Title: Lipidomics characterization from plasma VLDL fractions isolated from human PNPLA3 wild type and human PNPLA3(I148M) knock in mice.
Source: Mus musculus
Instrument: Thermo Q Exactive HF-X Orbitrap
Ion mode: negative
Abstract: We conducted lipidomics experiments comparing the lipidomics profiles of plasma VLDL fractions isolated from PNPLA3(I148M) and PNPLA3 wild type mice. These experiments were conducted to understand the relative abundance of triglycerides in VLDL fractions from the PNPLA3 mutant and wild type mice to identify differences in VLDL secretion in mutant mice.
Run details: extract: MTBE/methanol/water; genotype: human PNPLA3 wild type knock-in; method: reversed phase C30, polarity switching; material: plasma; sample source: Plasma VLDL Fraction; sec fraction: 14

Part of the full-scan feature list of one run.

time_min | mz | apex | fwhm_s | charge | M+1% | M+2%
22.78 | 396.8914 | 1.8e5 | 6 | - | - | -
22.78 | 334.9975 | 1.8e5 | 10 | - | - | -
22.78 | 402.8851 | 1.7e5 | 4 | - | - | -
22.78 | 253.0890 | 1.6e5 | 14 | - | - | -
22.78 | 578.8697 | 1.5e5 | 10 | - | - | -
22.78 | 607.6044 | 1.5e5 | 7 | - | - | -
22.78 | 376.9041 | 1.5e5 | 5 | - | - | -
22.78 | 218.0780 | 1.5e5 | 53 | - | - | -
22.78 | 296.8904 | 1.5e5 | 4 | - | - | -
22.78 | 715.6141 | 1.4e5 | 14 | - | - | -
22.78 | 469.9135 | 1.4e5 | 12 | - | - | -
22.78 | 511.4739 | 1.4e5 | 19 | - | - | -
22.78 | 470.9724 | 1.3e5 | 10 | - | - | -
22.78 | 341.1082 | 1.3e5 | 13 | - | - | -
22.78 | 327.0924 | 1.3e5 | 9 | - | - | -
22.78 | 435.8947 | 1.3e5 | 6 | - | - | -
22.78 | 391.8970 | 1.3e5 | 5 | - | - | -
22.78 | 707.6936 | 1.3e5 | 10 | - | - | -
22.78 | 301.0767 | 1.2e5 | 12 | - | - | -
22.78 | 705.7140 | 1.1e5 | 9 | - | - | -
22.78 | 588.8359 | 1.1e5 | 12 | - | - | -
22.78 | 507.8764 | 1.1e5 | 6 | - | - | -
22.78 | 383.3534 | 1.1e5 | 15 | - | - | -
22.78 | 542.8548 | 1.1e5 | 23 | - | - | -
22.78 | 623.5996 | 1.1e5 | 18 | - | - | -
22.78 | 246.1212 | 1.0e5 | 10 | - | - | -
22.78 | 536.8850 | 9.7e4 | 18 | - | - | -
22.78 | 375.1642 | 9.5e4 | 20 | - | - | -
22.78 | 299.1481 | 8.9e4 | 5 | - | - | -
22.78 | 512.8799 | 8.2e4 | 6 | - | - | -
22.80 | 677.6831 | 2.0e5 | 9 | - | - | -
22.80 | 535.9354 | 1.9e5 | 8 | - | - | -
22.80 | 514.8936 | 1.9e5 | 5 | - | - | -
22.80 | 402.9851 | 1.8e5 | 11 | - | - | -
22.80 | 314.1088 | 1.8e5 | 14 | - | - | -
22.80 | 446.9065 | 1.8e5 | 6 | - | - | -
22.80 | 308.9163 | 1.7e5 | 7 | - | - | -
22.80 | 679.6617 | 1.6e5 | 11 | 1 | 63 | -
22.80 | 595.5683 | 1.6e5 | 11 | - | - | -
22.80 | 489.9302 | 1.5e5 | 7 | - | - | -
22.80 | 401.9258 | 1.5e5 | 9 | - | - | -
22.80 | 713.6213 | 1.4e5 | 33 | - | - | -
22.80 | 303.1318 | 1.3e5 | 4 | - | - | -
22.80 | 468.8970 | 1.3e5 | 7 | - | - | -
22.80 | 332.9221 | 1.1e5 | 6 | - | - | -
22.80 | 364.8781 | 1.1e5 | 5 | - | - | -
22.80 | 325.0342 | 9.2e4 | 8 | - | - | -
22.80 | 300.1314 | 7.5e4 | 16 | - | - | -
22.81 | 400.1088 | 1.4e5 | 10 | - | - | -
22.81 | 393.1301 | 1.1e5 | 12 | - | - | -
22.81 | 286.1161 | 1.0e5 | 11 | - | - | -
22.81 | 323.0362 | 9.4e4 | 25 | - | - | -
22.81 | 625.9047 | 8.6e4 | 5 | - | - | -
22.82 | 455.4113 | 1.7e5 | 27 | - | - | -
22.82 | 241.0946 | 1.4e5 | 65 | - | - | -
22.82 | 482.9575 | 1.4e5 | 23 | - | - | -
22.82 | 244.1067 | 1.1e5 | 27 | - | - | -
22.82 | 262.9895 | 1.1e5 | 35 | - | - | -
22.84 | 236.1055 | 1.5e5 | 40 | - | - | -
22.84 | 539.5053 | 1.4e5 | 11 | - | - | -
22.84 | 737.5810 | 1.2e5 | 28 | - | - | -
22.84 | 247.7945 | 9.5e4 | 46 | - | - | -
22.84 | 719.7303 | 9.1e4 | 12 | - | - | -
22.84 | 300.9762 | 8.3e4 | 17 | - | - | -
22.84 | 456.8979 | 8.2e4 | 9 | - | - | -
22.85 | 554.8740 | 1.9e5 | 54 | - | - | -
22.85 | 597.5459 | 1.8e5 | 50 | - | - | -
22.85 | 249.1497 | 1.0e5 | 28 | - | - | -
22.88 | 852.9649 | 1.6e5 | 27 | - | - | -
22.88 | 248.7299 | 1.2e5 | 9 | - | - | -
22.88 | 891.8757 | 9.8e4 | 9 | - | - | -
22.88 | 262.1238 | 7.5e4 | 4 | - | - | -
22.90 | 514.9215 | 1.2e5 | 25 | - | - | -
22.90 | 752.7216 | 1.0e5 | 11 | - | - | -
22.90 | 492.8561 | 8.4e4 | 12 | - | - | -
22.91 | 504.8783 | 6.4e4 | 7 | - | - | -
22.93 | 358.0856 | 9.9e4 | 7 | - | - | -
22.93 | 243.0603 | 9.1e4 | 20 | - | - | -
22.93 | 362.8760 | 9.0e4 | 7 | - | - | -
22.93 | 249.1198 | 8.8e4 | 8 | - | - | -
22.93 | 653.6087 | 8.6e4 | 11 | - | - | -
22.93 | 221.1542 | 8.1e4 | 82 | - | - | -
22.94 | 557.8344 | 1.6e5 | 13 | - | - | -
22.94 | 248.8296 | 1.2e5 | 141 | - | - | -
22.94 | 594.9637 | 1.2e5 | 11 | - | - | -
22.94 | 539.5051 | 9.7e4 | 7 | - | - | -
22.94 | 691.6988 | 8.4e4 | 20 | - | - | -
22.94 | 613.5672 | 6.4e4 | 9 | - | - | -
22.96 | 352.8544 | 1.4e5 | 10 | - | - | -
22.96 | 269.1401 | 8.4e4 | 8 | - | - | -
22.96 | 229.9372 | 6.4e4 | 8 | - | - | -
22.97 | 635.6359 | 9.5e4 | 9 | - | - | -
22.97 | 542.4857 | 8.7e4 | 4 | - | - | -
22.97 | 303.1319 | 7.0e4 | 12 | - | - | -
22.99 | 779.7500 | 1.5e5 | 18 | - | - | -
22.99 | 243.1173 | 1.0e5 | 15 | - | - | -
23.00 | 200.9189 | 7.4e4 | 4 | - | - | -
23.02 | 863.8442 | 1.1e5 | 21 | - | - | -
23.02 | 230.0414 | 9.8e4 | 68 | - | - | -
23.02 | 241.1444 | 7.0e4 | 6 | - | - | -
23.04 | 329.1584 | 1.4e5 | 23 | - | - | -
23.04 | 301.5262 | 8.9e4 | 4 | - | - | -
23.04 | 331.1130 | 8.3e4 | 15 | - | - | -
23.04 | 557.5027 | 7.9e4 | 7 | - | - | -
23.04 | 506.8721 | 6.6e4 | 15 | - | - | -
23.07 | 357.1166 | 1.1e5 | 5 | - | - | -
23.07 | 572.8876 | 1.0e5 | 23 | - | - | -
23.07 | 315.1035 | 8.7e4 | 15 | - | - | -
23.07 | 365.1348 | 6.2e4 | 6 | - | - | -
23.09 | 227.1151 | 8.8e4 | 7 | - | - | -
23.09 | 598.5487 | 8.8e4 | 19 | - | - | -
23.09 | 399.1504 | 8.3e4 | 6 | - | - | -
23.10 | 224.9058 | 1.4e5 | 14 | - | - | -
23.10 | 585.5352 | 8.0e4 | 16 | - | - | -
23.10 | 231.0486 | 6.7e4 | 10 | - | - | -
23.12 | 250.1600 | 9.7e4 | 11 | - | - | -
23.12 | 854.9603 | 8.6e4 | 6 | - | - | -
23.12 | 510.8820 | 8.1e4 | 10 | - | - | -
23.12 | 578.8700 | 7.8e4 | 8 | - | - | -
23.12 | 301.0763 | 7.6e4 | 7 | - | - | -
23.12 | 375.1641 | 7.3e4 | 8 | - | - | -
23.13 | 492.8556 | 8.8e4 | 4 | - | - | -
23.13 | 679.6626 | 7.9e4 | 11 | - | - | -
23.13 | 276.1039 | 6.7e4 | 6 | - | - | -
23.15 | 458.8949 | 8.5e4 | 6 | - | - | -
23.16 | 514.4544 | 1.4e5 | 34 | - | - | -
23.16 | 264.9344 | 1.0e5 | 10 | - | - | -
23.16 | 521.9146 | 1.0e5 | 12 | - | - | -
23.16 | 269.1398 | 7.7e4 | 8 | - | - | -
23.18 | 719.5872 | 1.1e5 | 37 | - | - | -
23.18 | 371.1687 | 9.6e4 | 21 | - | - | -
23.18 | 421.9426 | 9.5e4 | 8 | - | - | -
23.18 | 508.8935 | 6.7e4 | 11 | - | - | -
23.19 | 514.9215 | 1.2e5 | 60 | - | - | -
23.19 | 266.9102 | 8.7e4 | 17 | - | - | -
23.19 | 212.9104 | 8.4e4 | 14 | - | - | -
23.19 | 333.9383 | 8.3e4 | 19 | - | - | -
23.21 | 317.9656 | 1.3e5 | 28 | - | - | -
23.21 | 535.9354 | 1.1e5 | 9 | - | - | -
23.21 | 440.4195 | 1.1e5 | 10 | - | - | -
23.21 | 663.6677 | 8.9e4 | 14 | - | - | -
23.21 | 219.0983 | 8.8e4 | 11 | - | - | -
23.21 | 249.1203 | 8.7e4 | 11 | - | - | -
23.21 | 486.9520 | 6.5e4 | 5 | - | - | -
23.22 | 225.8970 | 1.3e5 | 29 | - | - | -
23.22 | 891.8743 | 1.0e5 | 5 | - | - | -
23.22 | 208.0725 | 9.4e4 | 10 | - | - | -
23.22 | 300.9759 | 8.8e4 | 8 | - | - | -
23.23 | 486.4232 | 1.0e5 | 37 | - | - | -
23.25 | 352.8542 | 1.4e5 | 8 | - | - | -
23.25 | 793.6298 | 1.2e5 | 48 | - | - | -
23.25 | 262.9895 | 1.1e5 | 41 | - | - | -
23.25 | 780.7523 | 8.2e4 | 5 | - | - | -
23.25 | 840.9461 | 7.9e4 | 6 | - | - | -
23.26 | 386.1299 | 1.3e5 | 52 | - | - | -
23.26 | 525.4711 | 1.0e5 | 6 | - | - | -
23.26 | 362.8760 | 9.8e4 | 11 | - | - | -
23.26 | 752.7206 | 9.5e4 | 17 | - | - | -
23.26 | 262.1238 | 9.4e4 | 27 | - | - | -
23.26 | 506.8723 | 7.7e4 | 7 | - | - | -
23.28 | 257.9394 | 1.1e5 | 9 | - | - | -
23.28 | 482.4663 | 1.0e5 | 4 | - | - | -
23.28 | 212.9876 | 8.0e4 | 4 | - | - | -
23.28 | 705.7134 | 6.8e4 | 8 | - | - | -
23.29 | 390.8708 | 9.3e4 | 12 | - | - | -
23.29 | 492.8559 | 6.8e4 | 6 | - | - | -
23.31 | 635.6360 | 8.6e4 | 9 | - | - | -
23.32 | 203.0205 | 6.5e4 | 6 | - | - | -
23.34 | 294.1795 | 1.3e5 | 151 | - | - | -
23.34 | 594.9636 | 1.2e5 | 23 | - | - | -
23.34 | 735.7245 | 6.7e4 | 7 | - | - | -
23.35 | 428.9639 | 1.9e5 | 49 | - | - | -
23.35 | 378.9188 | 9.4e4 | 11 | - | - | -
23.35 | 653.6094 | 8.8e4 | 6 | - | - | -
23.35 | 507.8767 | 7.0e4 | 11 | - | - | -
23.37 | 807.7803 | 1.2e5 | 21 | - | - | -
23.37 | 714.6229 | 8.8e4 | 6 | - | - | -
23.37 | 301.5242 | 8.1e4 | 12 | - | - | -
23.37 | 400.9097 | 6.6e4 | 8 | - | - | -
23.38 | 486.9521 | 7.9e4 | 9 | - | - | -
23.38 | 588.8360 | 7.0e4 | 8 | - | - | -
23.39 | 510.8823 | 1.3e5 | 11 | - | - | -
23.39 | 625.5772 | 1.1e5 | 54 | - | - | -
23.39 | 361.1485 | 9.6e4 | 13 | - | - | -
23.41 | 248.7301 | 1.4e5 | 27 | - | - | -
23.41 | 323.0360 | 9.4e4 | 11 | - | - | -
23.41 | 317.0825 | 9.1e4 | 23 | - | - | -
23.41 | 691.6990 | 8.3e4 | 21 | - | - | -
23.41 | 606.8496 | 8.3e4 | 10 | - | - | -
23.42 | 649.6512 | 9.2e4 | 8 | - | - | -
23.42 | 622.8615 | 8.3e4 | 18 | - | - | -
23.42 | 356.9783 | 7.7e4 | 10 | - | - | -
23.44 | 255.1097 | 9.6e4 | 18 | - | - | -
23.44 | 213.0990 | 7.5e4 | 15 | - | - | -
23.45 | 249.1175 | 1.0e5 | 54 | - | - | -
23.47 | 891.8742 | 1.2e5 | 38 | - | - | -
23.47 | 521.9149 | 1.1e5 | 11 | - | - | -
23.47 | 863.8438 | 1.1e5 | 5 | - | - | -
23.47 | 269.1399 | 8.9e4 | 20 | - | - | -
23.47 | 231.0485 | 8.2e4 | 31 | - | - | -
